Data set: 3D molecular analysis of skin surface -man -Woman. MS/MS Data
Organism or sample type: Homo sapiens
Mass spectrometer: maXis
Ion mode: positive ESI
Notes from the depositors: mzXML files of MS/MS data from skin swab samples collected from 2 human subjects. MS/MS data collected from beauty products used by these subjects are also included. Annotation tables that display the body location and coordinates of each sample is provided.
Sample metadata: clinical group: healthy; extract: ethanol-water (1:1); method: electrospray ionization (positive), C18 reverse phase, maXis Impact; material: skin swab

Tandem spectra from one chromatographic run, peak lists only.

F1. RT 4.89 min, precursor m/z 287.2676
mass/charge:
117.0870,133.0976,150.0145,153.0870,163.1086,165.9449,167.1058,226.2148,227.2213,232.2061,233.1138,244.9695,246.0673,250.1649,263.0090,268.1402,270.1778,270.2425,271.2290,275.1206,285.2862,287.2683
rel. int.:
10,8,8,9,9,9,9,84,20,8,11,11,7,7,7,7,7,8,7,10,7,100

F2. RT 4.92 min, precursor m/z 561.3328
mass/charge:
149.9852,207.0644,245.0755,279.1662,285.2044,305.1407,320.0922,335.1827,337.0875,353.2457,361.1866,363.2220,389.2174,392.2468,399.1874,411.1498,413.0246,477.3088,530.2596,540.3073,545.2689,559.3220
rel. int.:
68,65,64,68,60,64,69,57,56,71,61,56,60,62,57,57,57,56,64,74,60,100

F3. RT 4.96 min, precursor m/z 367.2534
mass/charge:
135.1189,158.9613,159.1169,161.0737,172.0143,195.1183,220.0939,226.1259,293.1068,303.1620,312.6754,321.0435,339.2211,342.9042,350.2144,351.3029,354.6759,358.1629,361.1372,365.1383,365.2033,367.2534
rel. int.:
25,41,48,33,33,26,42,25,33,30,31,29,25,35,33,35,48,33,41,96,28,100

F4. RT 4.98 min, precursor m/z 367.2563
mass/charge:
141.1565,165.1282,192.8041,203.1425,214.0537,221.1853,230.8769,248.1012,254.1316,271.1015,289.2052,305.1793,308.1594,321.1761,336.6861,336.8907,349.2028,355.1790,365.1334,365.2490,367.2523,367.2573
rel. int.:
14,13,14,18,17,16,18,23,15,18,18,14,20,22,14,18,14,13,100,14,26,35

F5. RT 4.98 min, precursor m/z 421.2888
mass/charge:
136.0903,142.0802,145.0996,147.0432,173.1284,194.1219,195.1020,225.1487,247.0771,262.1579,265.1862,307.9498,334.1673,334.2292,351.2029,355.2803,359.1851,375.1872,387.2767,403.2424,419.6895,421.2874
rel. int.:
17,17,16,14,17,16,15,17,16,23,20,14,14,15,15,18,14,21,14,20,15,100

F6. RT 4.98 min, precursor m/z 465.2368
mass/charge:
109.0690,182.0825,195.1437,227.1180,227.1451,228.2202,267.1670,274.0952,295.2170,297.2106,317.2254,321.1690,332.9532,347.1786,359.8040,377.1405,389.2297,427.2133,428.2835,463.3162,463.3505,465.2432
rel. int.:
24,27,31,27,24,32,25,25,34,45,30,26,26,27,26,35,33,26,25,30,52,100

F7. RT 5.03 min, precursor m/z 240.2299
mass/charge:
111.0862,114.9518,125.9830,133.0816,157.1025,163.0782,183.1421,187.9734,197.0193,197.9955,199.1145,201.1813,205.1501,212.2258,220.1119,221.1585,223.1312,223.1698,238.1151,238.1397,240.2324
rel. int.:
20,16,19,17,19,19,14,11,16,15,14,23,13,2,14,15,14,17,19,22,100

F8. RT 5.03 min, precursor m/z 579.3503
mass/charge:
186.0708,200.1156,215.1323,255.0937,265.1601,273.0679,292.1844,337.1060,345.2490,371.2190,406.4057,418.1901,466.1778,494.3343,516.2331,526.0837,558.2427,559.3192,560.9216,577.2667,577.3376,579.3537
rel. int.:
30,33,28,27,29,31,32,29,34,29,30,27,38,30,34,28,34,32,30,34,100,38

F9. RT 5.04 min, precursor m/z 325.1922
mass/charge:
98.9808,107.0847,124.1223,157.1249,207.1047,239.9584,261.1758,264.2016,267.2644,268.2186,273.1501,283.1043,285.2760,286.2711,289.1813,290.0891,291.2021,303.2906,304.7238,323.0942,323.1622,323.2230
rel. int.:
34,33,39,46,39,27,19,34,45,36,38,15,100,30,28,20,41,37,26,36,32,46

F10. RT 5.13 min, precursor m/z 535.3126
mass/charge:
127.1159,133.1068,137.0648,148.0537,258.0426,275.1372,279.1530,322.2003,335.2193,337.1023,373.1003,389.2097,409.1829,419.1470,475.2649,501.3240,517.2894,518.3031,518.3400,532.2903,533.2847,535.3194
rel. int.:
40,40,41,55,47,39,36,35,38,38,35,38,45,38,36,50,37,38,44,62,96,100

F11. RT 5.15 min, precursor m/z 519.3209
mass/charge:
110.0376,211.0761,251.1795,273.1104,290.1702,299.2690,316.1624,325.2189,347.1447,351.1688,369.6901,403.1978,419.2568,436.2361,456.0653,461.9327,498.2890,503.3250,505.0517,516.7437,517.2656,519.3282
rel. int.:
19,20,19,19,20,17,20,17,22,17,23,17,22,17,18,25,19,37,17,18,26,100

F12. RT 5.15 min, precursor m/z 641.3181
mass/charge:
137.1276,211.1223,229.1198,249.9665,259.0922,309.1240,321.2113,365.1387,402.4867,416.2140,424.2025,489.2227,504.2558,561.3455,578.9767,595.1703,621.7092,625.2377,637.3797,639.3427,639.3718,641.3107
rel. int.:
28,27,28,24,24,43,25,28,30,27,25,26,32,45,25,26,28,29,26,24,31,100

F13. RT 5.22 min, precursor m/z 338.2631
mass/charge:
102.9505,113.1028,125.0644,128.0603,192.0972,195.9703,196.1292,207.0990,211.1284,213.1112,219.1770,226.9381,244.9885,249.1714,266.2178,267.0563,282.1207,293.1959,336.2626,338.2662
rel. int.:
20,33,41,39,31,24,49,15,23,18,36,13,12,22,37,24,42,32,26,100

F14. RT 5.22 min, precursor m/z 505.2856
mass/charge:
81.0291,124.9420,138.0570,159.0720,221.0757,261.1019,267.1409,273.1568,279.1233,282.1140,305.1410,365.1963,378.1964,427.1885,428.3123,469.2169,488.2158,491.9125,502.2294,503.2618,503.3038,503.4657
rel. int.:
30,28,32,26,30,26,30,30,28,25,38,26,25,26,33,26,28,37,27,50,100,30

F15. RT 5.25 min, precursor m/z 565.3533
mass/charge:
120.0519,129.0713,171.1282,201.1644,233.0898,237.0722,251.1231,297.1797,338.2107,346.2113,350.0698,363.2248,367.2493,388.2643,448.2659,529.3622,529.5134,545.3625,545.6321,560.7994,563.3505,565.3604
rel. int.:
27,23,27,27,24,25,25,26,27,25,22,25,23,22,21,42,22,25,23,21,100,36

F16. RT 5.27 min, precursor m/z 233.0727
mass/charge:
122.0379,211.0677,214.0099,228.7526,231.1279,231.1853
rel. int.:
95,89,75,100,63,32

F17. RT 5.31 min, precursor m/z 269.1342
mass/charge:
117.9977,125.1289,133.9671,135.0035,157.0901,158.9616,171.1672,204.0399,205.0105,207.2136,209.1117,226.1053,227.1150,231.8456,251.1572,253.2249,253.7826,254.2395,257.0717,267.1637,269.1340
rel. int.:
16,20,17,18,24,21,20,26,20,16,16,22,31,24,21,22,24,18,29,70,100

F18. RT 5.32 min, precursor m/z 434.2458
mass/charge:
121.0593,139.0691,199.1426,247.1302,285.1812,297.2071,305.1758,331.1940,353.1787,364.6906,366.1363,367.1386,376.3561,376.7231,389.1353,391.2348,397.7495,415.2730,418.2391,418.2676,431.2240,432.2509
rel. int.:
84,100,75,94,96,82,90,73,82,78,75,88,73,84,82,71,88,90,92,78,78,84

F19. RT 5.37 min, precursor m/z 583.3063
mass/charge:
96.8538,146.9008,162.0606,167.1085,171.0969,227.1270,255.1637,273.1140,307.1469,314.1452,335.2231,357.1847,367.1805,399.2951,421.2484,424.2275,442.1596,475.7842,519.1859,567.2988,580.3431,583.3078
rel. int.:
11,11,10,12,13,9,10,13,11,10,9,14,9,13,8,11,8,10,11,8,16,100

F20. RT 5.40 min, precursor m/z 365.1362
mass/charge:
126.0411,219.9761,233.0775,243.1321,251.0504,251.1633,252.1269,252.2186,253.1456,258.3017,286.3486,302.2412,307.1573,322.2076,323.2302,342.9968,349.2270,356.6920,363.1527,363.2075,363.2488,365.1336
rel. int.:
10,8,13,11,8,11,10,11,11,14,12,15,15,15,11,14,14,19,8,30,17,100

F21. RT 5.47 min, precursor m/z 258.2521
mass/charge:
158.8384,188.1670,193.1964,219.1766,244.0389,244.8636,245.8362,258.2502
rel. int.:
56,83,56,100,19,19,25,79

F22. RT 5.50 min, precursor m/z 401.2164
mass/charge:
129.0509,167.0725,172.1320,181.0874,183.1017,203.1566,222.8548,230.1425,269.1289,270.2369,286.2072,289.1746,291.0832,299.1523,317.1934,350.2597,367.0966,376.2325,381.1010,383.2614,398.1823,399.3945
rel. int.:
63,60,54,51,51,63,100,74,93,63,79,70,89,60,63,56,58,61,82,74,75,68

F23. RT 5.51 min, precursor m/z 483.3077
mass/charge:
127.1116,195.1326,209.0830,263.1223,266.2374,277.1517,277.2047,323.9858,325.1907,326.0131,371.1348,374.2086,400.1429,433.7254,437.7638,445.3253,458.2661,463.1620,480.3494,481.2441,481.2777,483.3112
rel. int.:
40,47,36,38,40,34,35,35,40,40,43,34,35,36,39,35,41,39,40,41,53,100

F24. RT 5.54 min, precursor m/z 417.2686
mass/charge:
125.0933,147.1204,169.0334,190.1738,221.1496,283.1479,303.1243,322.1112,323.2517,364.1434,369.6714,374.0545,375.1485,382.2130,388.1897,390.2315,394.1494,397.2892,402.3195,414.2312,415.2080,417.2647
rel. int.:
32,38,30,35,39,32,25,32,30,38,28,41,33,41,26,30,26,25,29,27,26,100

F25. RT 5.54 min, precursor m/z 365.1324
mass/charge:
111.8658,151.0353,153.0625,205.1216,214.1089,229.1329,251.1672,266.1755,286.1701,299.2040,301.0867,303.0584,304.1023,309.1348,321.1331,335.1174,361.1983,362.9480,363.1717,363.2132,363.2242,365.1369
rel. int.:
18,15,12,13,15,16,15,19,19,19,12,19,14,17,15,18,16,17,18,43,31,100

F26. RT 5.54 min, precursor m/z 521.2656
mass/charge:
161.1345,188.0471,233.0806,245.1131,260.7643,267.1493,289.1644,383.2877,423.2565,448.2532,451.2500,472.2525,477.2049,483.2589,487.7760,501.2485,507.3047,507.5243,509.9845,518.2928,519.3032,519.3091
rel. int.:
38,44,42,38,42,48,38,45,38,45,39,38,44,47,56,39,43,54,54,39,65,100

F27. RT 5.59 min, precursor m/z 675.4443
mass/charge:
77.9592,161.1043,171.0970,189.1186,205.0875,211.0822,213.1083,227.1091,255.1352,281.9436,303.1210,322.2292,335.2160,355.1790,365.1414,366.1455,393.3282,429.2768,594.5645,632.3007,655.3643,672.4000
rel. int.:
68,62,66,47,58,48,47,59,49,54,62,76,51,61,100,53,54,56,68,58,59,49

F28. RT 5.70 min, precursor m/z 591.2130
mass/charge:
107.0827,122.0358,137.0632,157.0677,175.0718,217.1574,247.0615,275.1309,279.1201,326.8798,327.1558,335.1796,375.2412,424.7650,449.1978,516.9573,544.9490,584.7582,587.6640,587.8232,589.2955,591.2219
rel. int.:
46,52,100,57,52,44,64,46,48,47,48,55,44,63,44,52,46,71,45,51,70,54

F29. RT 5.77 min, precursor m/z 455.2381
mass/charge:
135.1212,174.0117,185.1269,233.1259,245.0816,254.1533,273.7093,284.1095,295.2232,301.2175,360.9179,383.7510,391.2145,396.0399,399.1712,425.2113,435.3053,452.3112,452.8066,453.1490,453.2579,455.2368
rel. int.:
25,24,32,34,32,26,43,26,25,25,28,34,32,34,29,45,25,31,45,38,28,100

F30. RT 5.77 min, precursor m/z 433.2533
mass/charge:
141.0877,211.0587,237.1516,238.1425,242.1862,251.1195,261.1240,291.1745,298.2691,299.2842,321.1969,347.1631,358.2156,363.1826,365.1234,365.1766,367.3783,375.2096,424.1859,431.2396,431.2731,433.2561
rel. int.:
18,28,18,17,27,28,21,25,58,23,19,17,19,23,24,25,23,18,25,28,19,100
